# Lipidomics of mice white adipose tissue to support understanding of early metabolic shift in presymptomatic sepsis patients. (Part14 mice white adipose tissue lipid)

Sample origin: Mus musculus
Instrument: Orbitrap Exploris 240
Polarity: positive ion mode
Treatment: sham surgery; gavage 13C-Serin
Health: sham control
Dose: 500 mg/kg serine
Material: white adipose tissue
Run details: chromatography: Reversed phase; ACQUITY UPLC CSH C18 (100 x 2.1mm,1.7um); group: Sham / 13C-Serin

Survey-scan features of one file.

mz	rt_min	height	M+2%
750.559	14.03	1.1e6	-
1039.250	14.03	1.0e6	-
949.201	14.03	7.1e5	-
1070.130	14.03	6.9e5	-
300.145	14.03	6.0e5	-
629.195	14.03	5.6e5	-
1432.330	14.03	4.0e5	-
1160.186	14.04	1.8e6	91
1159.185	14.04	1.5e6	-
710.630	14.04	6.8e5	-
1447.159	14.04	5.3e5	-
1449.158	14.04	4.8e5	-
1186.162	14.04	4.4e5	-
1227.305	14.05	2.1e6	-
652.588	14.05	1.6e6	-
1480.241	14.05	1.2e6	-
638.656	14.05	7.8e5	-
966.226	14.06	3.7e6	84
1477.243	14.06	1.5e6	-
657.543	14.06	7.6e5	-
628.195	14.06	7.0e5	-
1022.289	14.06	6.0e5	-
1026.283	14.08	7.8e5	90
1197.221	14.08	4.1e5	-
701.409	14.08	4.0e5	-
963.252	14.08	4.0e5	-
1463.212	14.08	3.9e5	-
1140.210	14.09	1.3e6	-
659.522	14.09	1.0e6	-
924.272	14.09	7.1e5	-
686.440	14.09	6.6e5	-
304.300	14.09	3.9e5	-
654.567	14.10	3.7e6	10
1298.347	14.10	1.2e6	-
1142.261	14.10	8.3e5	-
1297.353	14.10	8.2e5	-
675.497	14.10	6.4e5	-
1296.351	14.10	5.6e5	-
696.614	14.10	4.5e5	-
1166.283	14.10	4.1e5	-
438.379	14.10	4.1e5	-
1144.273	14.11	6.2e6	88
1158.289	14.11	5.7e6	99
1190.312	14.11	4.3e6	-
1250.225	14.11	2.0e6	-
1137.172	14.11	1.7e6	57
1417.284	14.11	1.4e6	-
1011.254	14.11	1.1e6	36
1143.265	14.11	1.1e6	-
1010.253	14.11	1.0e6	-
1100.217	14.11	9.5e5	57
1155.183	14.11	9.0e5	99
1307.292	14.11	6.8e5	-
1311.300	14.11	6.4e5	-
1157.269	14.11	5.0e5	-
224.128	14.11	4.5e5	-
852.251	14.11	4.3e5	-
1338.378	14.11	4.2e5	-
1181.292	14.11	3.9e5	-
1262.357	14.12	2.6e6	-
982.251	14.12	2.1e6	76
1024.340	14.12	1.5e6	89
1052.371	14.12	1.2e6	86
1142.201	14.12	7.5e5	-
1372.267	14.12	7.0e5	-
1251.321	14.12	6.6e5	-
1227.223	14.12	5.2e5	-
1306.291	14.12	4.7e5	-
1462.212	14.12	4.0e5	-
1038.354	14.13	1.1e6	-
1354.251	14.13	1.0e6	-
1100.303	14.13	8.4e5	-
740.641	14.13	5.7e5	-
1349.156	14.13	4.8e5	-
624.236	14.13	4.1e5	-
722.528	14.14	1.7e6	-
1182.416	14.14	7.7e5	110
1103.303	14.14	6.4e5	-
851.253	14.14	3.9e5	-
1289.187	14.14	3.7e5	-
1224.304	14.15	5.9e6	-
736.644	14.15	5.5e6	14
1204.238	14.15	5.3e6	93
701.512	14.15	4.8e6	18
722.629	14.15	3.9e6	-
770.258	14.15	2.0e6	41
1202.225	14.15	1.7e6	-
1161.186	14.15	1.2e6	-
709.515	14.15	7.0e5	-
1144.175	14.15	6.0e5	-
1252.330	14.15	5.9e5	-
803.700	14.15	5.4e5	-
1069.133	14.15	3.8e5	-
1324.322	14.16	3.9e6	-
888.303	14.16	3.2e6	64
681.484	14.16	1.2e6	-
1188.377	14.16	1.1e6	-
1273.257	14.16	1.0e6	-
892.300	14.16	8.5e5	-
1268.343	14.16	7.8e5	-
